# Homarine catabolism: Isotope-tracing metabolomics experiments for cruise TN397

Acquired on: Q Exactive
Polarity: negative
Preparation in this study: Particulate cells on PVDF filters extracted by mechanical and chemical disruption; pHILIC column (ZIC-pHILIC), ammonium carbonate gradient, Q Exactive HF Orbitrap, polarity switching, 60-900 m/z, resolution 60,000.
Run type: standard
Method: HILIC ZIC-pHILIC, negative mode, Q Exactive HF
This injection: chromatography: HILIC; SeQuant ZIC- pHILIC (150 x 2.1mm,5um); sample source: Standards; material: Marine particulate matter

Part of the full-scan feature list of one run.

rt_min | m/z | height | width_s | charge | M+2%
9.24 | 92.0324 | 4.5e4 | 37 | - | -
9.26 | 95.9750 | 1.4e5 | 48 | - | -
9.26 | 310.9025 | 4.7e4 | 10 | - | -
9.26 | 195.9055 | 4.4e4 | 10 | - | -
9.26 | 148.0621 | 4.2e4 | 5 | - | -
9.27 | 214.0810 | 8.5e4 | 9 | - | -
9.27 | 117.0448 | 4.2e4 | 12 | - | -
9.29 | 460.2053 | 6.3e4 | 11 | - | -
9.32 | 240.1183 | 2.8e5 | 13 | - | -
9.32 | 413.0806 | 7.7e4 | 15 | - | -
9.32 | 171.1382 | 4.9e4 | 9 | - | -
9.33 | 159.0668 | 1.8e5 | 5 | - | -
9.33 | 76.9868 | 1.5e5 | 17 | - | -
9.33 | 146.0351 | 7.0e4 | 11 | - | -
9.33 | 82.9598 | 6.7e4 | 44 | - | -
9.33 | 120.0193 | 6.5e4 | 26 | - | -
9.33 | 94.0400 | 5.3e4 | 10 | - | -
9.33 | 168.0771 | 5.3e4 | 16 | - | -
9.33 | 129.0548 | 5.1e4 | 22 | - | -
9.33 | 93.0192 | 4.9e4 | 7 | - | -
9.33 | 150.0300 | 4.2e4 | 6 | - | -
9.35 | 93.0447 | 3.2e5 | 13 | - | -
9.35 | 61.1151 | 1.9e5 | 23 | - | -
9.36 | 200.0938 | 4.4e4 | 10 | - | -
9.38 | 124.0506 | 2.4e5 | 55 | - | -
9.38 | 98.0348 | 6.0e4 | 21 | - | -
9.38 | 110.0237 | 5.8e4 | 13 | - | -
9.39 | 235.1212 | 4.8e4 | 15 | - | -
9.41 | 103.0390 | 5.1e4 | 39 | - | -
9.41 | 107.0370 | 5.0e4 | 8 | - | -
9.42 | 61.0270 | 1.1e5 | 18 | - | -
9.42 | 76.0028 | 8.0e4 | 25 | - | -
9.42 | 61.0368 | 7.9e4 | 11 | - | -
9.44 | 117.0740 | 4.6e4 | 5 | - | -
9.45 | 96.9590 | 1.5e5 | 11 | - | -
9.45 | 182.0429 | 1.1e5 | 10 | - | -
9.47 | 140.4616 | 1.3e5 | 5 | - | -
9.47 | 173.9280 | 1.2e5 | 10 | - | -
9.47 | 138.0220 | 5.1e4 | 9 | - | -
9.48 | 138.9520 | 5.2e5 | 13 | - | -
9.48 | 381.1518 | 1.8e5 | 10 | - | -
9.48 | 61.0360 | 1.1e5 | 39 | - | -
9.48 | 282.9246 | 9.5e4 | 11 | - | -
9.48 | 239.1397 | 4.9e4 | 11 | - | -
9.50 | 334.0269 | 1.9e5 | 7 | - | -
9.50 | 215.0094 | 4.7e4 | 8 | - | -
9.51 | 122.0349 | 3.1e5 | 8 | - | -
9.51 | 146.0351 | 1.0e5 | 9 | - | -
9.51 | 133.0398 | 8.2e4 | 27 | - | -
9.51 | 258.0565 | 7.3e4 | 22 | - | -
9.51 | 162.0778 | 6.0e4 | 21 | - | -
9.51 | 443.1531 | 5.5e4 | 5 | - | -
9.51 | 201.0778 | 5.4e4 | 11 | - | -
9.51 | 100.0029 | 5.1e4 | 21 | - | -
9.51 | 216.0889 | 5.1e4 | 10 | - | -
9.51 | 178.0616 | 5.1e4 | 10 | - | -
9.51 | 91.0389 | 4.8e4 | 49 | - | -
9.51 | 85.0396 | 4.6e4 | 14 | - | -
9.53 | 283.0881 | 3.0e5 | 14 | - | -
9.53 | 106.9798 | 7.7e4 | 10 | - | -
9.53 | 210.9315 | 4.6e4 | 8 | - | -
9.53 | 226.9221 | 4.3e4 | 49 | - | -
9.54 | 202.0732 | 4.6e4 | 23 | - | -
9.54 | 164.0458 | 4.6e4 | 7 | - | -
9.56 | 187.0618 | 8.9e4 | 41 | - | -
9.56 | 152.0457 | 7.5e4 | 9 | - | -
9.56 | 133.0590 | 7.3e4 | 9 | - | -
9.56 | 190.0729 | 6.4e4 | 39 | - | -
9.56 | 108.0386 | 4.4e4 | 10 | - | -
9.59 | 173.0460 | 7.8e4 | 12 | - | -
9.59 | 200.0938 | 6.8e4 | 14 | - | -
9.59 | 471.9433 | 6.1e4 | 8 | - | -
9.59 | 185.0826 | 5.5e4 | 12 | - | -
9.59 | 110.0237 | 5.0e4 | 5 | - | -
9.59 | 188.0932 | 4.2e4 | 5 | - | -
9.61 | 61.0271 | 8.5e4 | 13 | - | -
9.62 | 76.9869 | 3.3e5 | 4 | - | -
9.62 | 84.0273 | 5.0e4 | 12 | - | -
9.64 | 160.0509 | 5.5e4 | 14 | - | -
9.64 | 148.0621 | 4.7e4 | 18 | - | -
9.65 | 95.0603 | 5.0e4 | 5 | - | -
9.67 | 171.1383 | 4.1e4 | 19 | - | -
9.68 | 171.5158 | 2.9e5 | 7 | - | -
9.68 | 214.0810 | 9.1e4 | 7 | - | -
9.68 | 61.2216 | 4.9e4 | 7 | - | -
9.70 | 215.0095 | 4.3e4 | 12 | - | -
9.73 | 375.1082 | 1.7e5 | 24 | - | -
9.74 | 146.0351 | 7.1e4 | 17 | - | -
9.76 | 61.0269 | 1.0e5 | 11 | - | -
9.76 | 95.0277 | 4.7e4 | 8 | - | -
9.77 | 309.0438 | 1.1e5 | 13 | - | -
9.77 | 123.0189 | 6.8e4 | 15 | - | -
9.77 | 157.0114 | 6.4e4 | 60 | - | -
9.77 | 135.0554 | 6.3e4 | 53 | - | -
9.77 | 133.0591 | 5.8e4 | 6 | - | -
9.77 | 140.0456 | 5.5e4 | 38 | - | -
9.77 | 174.0779 | 5.2e4 | 13 | - | -
9.77 | 228.0698 | 4.9e4 | 13 | - | -
9.79 | 327.9836 | 2.0e5 | 18 | - | -
9.79 | 122.0350 | 1.9e5 | 15 | - | -
9.79 | 125.0347 | 1.1e5 | 20 | - | -
9.79 | 139.0504 | 6.2e4 | 19 | - | -
9.79 | 165.0776 | 5.6e4 | 8 | - | -
9.79 | 173.0460 | 5.0e4 | 6 | - | -
9.79 | 193.9977 | 4.3e4 | 6 | - | -
9.79 | 115.0503 | 4.3e4 | 5 | - | -
9.82 | 61.0026 | 1.1e5 | 19 | - | -
9.82 | 365.1061 | 7.4e4 | 11 | - | -
9.83 | 155.0169 | 7.5e4 | 20 | - | -
9.83 | 175.9994 | 6.4e4 | 14 | - | -
9.83 | 120.0193 | 4.3e4 | 16 | - | -
9.85 | 214.0810 | 9.8e4 | 15 | - | -
9.88 | 80.0107 | 6.1e4 | 49 | - | -
9.90 | 310.9024 | 6.5e4 | 11 | - | -
9.90 | 405.9606 | 5.2e4 | 11 | - | -
9.91 | 195.9055 | 6.8e4 | 23 | - | -
9.91 | 78.9178 | 5.2e4 | 8 | - | -
9.93 | 211.9121 | 4.9e4 | 12 | - | -
9.93 | 239.1066 | 4.4e4 | 5 | - | -
9.94 | 94.9307 | 7.1e4 | 19 | - | -
9.94 | 129.0548 | 6.0e4 | 45 | - | -
9.94 | 248.7665 | 4.6e4 | 17 | - | -
9.94 | 249.1775 | 4.3e4 | 5 | - | -
9.96 | 213.0736 | 9.0e4 | 6 | - | -
9.97 | 76.9902 | 4.8e4 | 11 | - | -
9.99 | 91.0389 | 5.3e4 | 15 | - | -
9.99 | 133.0591 | 4.9e4 | 6 | - | -
10.00 | 95.0278 | 5.7e4 | 29 | - | -
10.00 | 471.9425 | 4.5e4 | 6 | - | -
10.02 | 128.0344 | 5.6e4 | 20 | - | -
10.02 | 119.0340 | 4.5e4 | 16 | - | -
10.05 | 192.0873 | 6.6e4 | 13 | - | -
10.07 | 362.1573 | 9.3e4 | 7 | - | -
10.07 | 214.0777 | 5.0e4 | 11 | - | -
10.07 | 75.9935 | 4.4e4 | 9 | - | -
10.07 | 565.2372 | 4.1e4 | 5 | - | -
10.08 | 257.0338 | 3.3e5 | 8 | - | -
10.08 | 315.0327 | 9.0e4 | 9 | - | -
10.08 | 220.0829 | 4.4e4 | 6 | - | -
10.10 | 122.0349 | 2.5e5 | 10 | - | -
10.10 | 186.0780 | 1.7e5 | 15 | - | -
10.10 | 173.0825 | 1.2e5 | 21 | - | -
10.10 | 112.0393 | 6.5e4 | 22 | - | -
10.10 | 73.0157 | 5.6e4 | 5 | - | -
10.10 | 162.0777 | 5.4e4 | 19 | - | -
10.10 | 201.0777 | 5.3e4 | 6 | - | -
10.10 | 181.0463 | 5.2e4 | 8 | - | -
10.10 | 130.0863 | 4.2e4 | 5 | - | -
10.11 | 61.1151 | 1.8e5 | 9 | - | -
10.13 | 108.0386 | 6.4e4 | 41 | - | -
10.14 | 61.0012 | 3.3e5 | 3 | - | -
10.14 | 61.0368 | 7.1e4 | 18 | - | -
10.16 | 262.0935 | 3.8e5 | 23 | 1 | -
10.19 | 119.0605 | 7.0e4 | 82 | - | -
10.19 | 129.0297 | 4.6e4 | 38 | - | -
10.20 | 423.1624 | 1.6e5 | 17 | - | -
10.20 | 322.1146 | 1.4e5 | 22 | - | -
10.22 | 304.1041 | 1.5e5 | 21 | - | -
10.22 | 310.9023 | 7.7e4 | 9 | - | -
10.22 | 84.0272 | 5.4e4 | 30 | - | -
10.22 | 94.9306 | 4.8e4 | 12 | - | -
10.22 | 171.1384 | 4.5e4 | 17 | - | -
10.23 | 136.0507 | 4.0e5 | 16 | - | -
10.23 | 122.0349 | 2.5e5 | 10 | - | -
10.23 | 76.9868 | 1.8e5 | 7 | - | -
10.23 | 76.0028 | 1.0e5 | 9 | - | -
10.23 | 104.0243 | 7.2e4 | 13 | - | -
10.23 | 146.0351 | 6.1e4 | 14 | - | -
10.23 | 151.0506 | 5.4e4 | 8 | - | -
10.23 | 94.0400 | 5.2e4 | 18 | - | -
10.23 | 217.0326 | 5.0e4 | 6 | - | -
10.23 | 129.0184 | 4.8e4 | 9 | - | -
10.23 | 93.0003 | 4.2e4 | 14 | - | -
10.25 | 61.0272 | 1.0e5 | 28 | - | -
10.25 | 369.0165 | 6.2e4 | 9 | - | -
10.26 | 174.0779 | 6.6e4 | 20 | - | -
10.26 | 139.0504 | 5.5e4 | 21 | - | -
10.26 | 225.0892 | 4.3e4 | 8 | - | -
10.28 | 61.0431 | 4.6e4 | 6 | - | -
10.29 | 197.0548 | 1.1e5 | 9 | - | -
10.29 | 92.0324 | 6.2e4 | 51 | - | -
10.29 | 85.0396 | 5.5e4 | 22 | - | -
10.29 | 164.0458 | 4.3e4 | 32 | - | -
10.35 | 173.0460 | 6.7e4 | 29 | - | -
10.35 | 99.0441 | 4.3e4 | 9 | - | -
10.37 | 121.0510 | 4.7e5 | 4 | - | -
10.37 | 108.0193 | 1.8e5 | 5 | - | -
10.37 | 200.0938 | 7.9e4 | 11 | - | -
10.37 | 107.0371 | 7.8e4 | 40 | - | -
10.37 | 146.0352 | 7.4e4 | 9 | - | -
10.37 | 216.0889 | 7.2e4 | 21 | - | -
10.37 | 61.0040 | 6.5e4 | 12 | - | -
10.37 | 151.0618 | 6.4e4 | 13 | - | -
10.37 | 138.0300 | 5.8e4 | 90 | - | -
10.37 | 325.1143 | 4.6e4 | 6 | - | -
10.38 | 337.9063 | 4.5e4 | 5 | - | -
10.40 | 88.0393 | 2.4e5 | 11 | - | -
10.40 | 293.0452 | 1.8e5 | 10 | - | -
10.41 | 316.0887 | 1.5e5 | 12 | - | -
10.43 | 289.0699 | 1.2e5 | 11 | - | -
